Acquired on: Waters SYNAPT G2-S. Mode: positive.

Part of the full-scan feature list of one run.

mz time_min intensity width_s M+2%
282.133 0.48 9.2e3 10 -
283.105 0.48 7.8e3 9 -
551.501 0.48 6.3e3 9 -
549.486 0.48 5.1e3 11 -
523.470 0.48 4.8e3 13 -
822.750 0.48 4.1e3 8 -
577.516 0.48 3.5e3 11 -
897.726 0.48 3.4e3 19 -
467.188 0.48 3.2e3 17 -
808.733 0.48 3.1e3 6 -
509.454 0.48 3.0e3 14 -
535.470 0.48 2.9e3 13 -
1054.291 0.48 2.7e3 10 92
834.751 0.48 2.7e3 8 -
818.664 0.48 2.4e3 13 -
824.764 0.48 2.4e3 9 -
495.438 0.48 2.0e3 7 -
279.092 0.49 8.7e3 121 -
281.089 0.49 8.5e3 22 -
779.261 0.49 7.6e3 10 -
906.256 0.49 6.6e3 11 -
908.255 0.49 5.3e3 10 26
980.274 0.49 4.1e3 14 -
738.235 0.49 3.9e3 8 -
1060.283 0.49 2.4e3 10 -
355.069 0.49 2.4e3 15 -
779.146 0.49 2.2e3 11 -
399.250 0.49 2.2e3 8 -
832.683 0.49 2.2e3 20 -
281.051 0.49 2.2e3 10 -
923.742 0.49 1.9e3 18 -
873.723 0.49 1.9e3 20 -
781.145 0.49 1.7e3 9 -
1129.312 0.49 1.7e3 7 -
429.088 0.49 1.6e3 8 -
1077.310 0.49 1.5e3 7 -
351.098 0.49 1.4e3 20 -
693.463 0.49 1.3e3 6 -
213.098 0.51 7.0e3 5 -
170.080 0.51 6.6e3 6 -
358.367 0.51 4.9e3 21 -
613.181 0.51 3.6e3 12 -
167.118 0.51 3.4e3 5 -
166.050 0.51 3.4e3 4 -
169.097 0.51 3.2e3 9 -
184.060 0.51 2.5e3 4 -
663.452 0.51 2.5e3 16 -
724.219 0.51 2.5e3 7 -
196.096 0.51 2.3e3 8 -
788.618 0.51 2.1e3 17 -
193.098 0.51 1.9e3 7 -
288.253 0.51 1.9e3 8 -
722.503 0.51 1.8e3 12 -
992.736 0.51 1.6e3 9 -
637.466 0.51 1.5e3 7 -
481.260 0.53 8.4e3 3 -
625.281 0.53 7.9e3 7 -
437.235 0.53 7.8e3 6 -
393.209 0.53 7.8e3 3 -
411.221 0.53 7.7e3 4 -
405.151 0.53 7.4e3 4 -
277.104 0.53 6.4e3 4 -
283.174 0.53 6.4e3 4 -
143.118 0.53 5.8e3 4 -
183.113 0.53 5.3e3 8 -
669.307 0.53 5.2e3 4 -
433.203 0.53 5.2e3 4 -
367.195 0.53 4.8e3 3 -
789.247 0.53 4.6e3 5 -
151.123 0.53 4.5e3 3 -
127.039 0.53 4.5e3 4 -
284.905 0.53 3.2e3 4 -
416.991 0.53 2.9e3 7 -
820.253 0.53 2.8e3 5 -
194.104 0.55 7.0e3 5 -
100.076 0.55 6.8e3 8 -
289.129 0.55 6.7e3 6 -
213.123 0.55 5.3e3 9 -
177.103 0.55 4.6e3 6 -
195.112 0.55 4.1e3 9 -
211.108 0.55 3.7e3 6 -
243.134 0.55 3.5e3 10 -
371.146 0.55 3.3e3 10 -
230.118 0.55 2.7e3 5 -
109.076 0.55 2.6e3 6 -
225.123 0.55 2.4e3 15 -
218.117 0.55 1.8e3 13 -
206.117 0.55 1.7e3 22 -
461.150 0.55 1.3e3 7 -
237.074 0.55 1.3e3 7 -
198.112 0.55 1.2e3 6 -
181.097 0.56 6.5e3 12 -
166.086 0.56 5.6e3 6 -
204.102 0.56 5.6e3 14 -
982.273 0.56 3.7e3 14 -
149.071 0.56 3.6e3 6 -
178.086 0.56 2.7e3 10 -
250.093 0.56 2.2e3 5 -
226.107 0.56 2.2e3 12 -
139.915 0.56 2.0e3 5 -
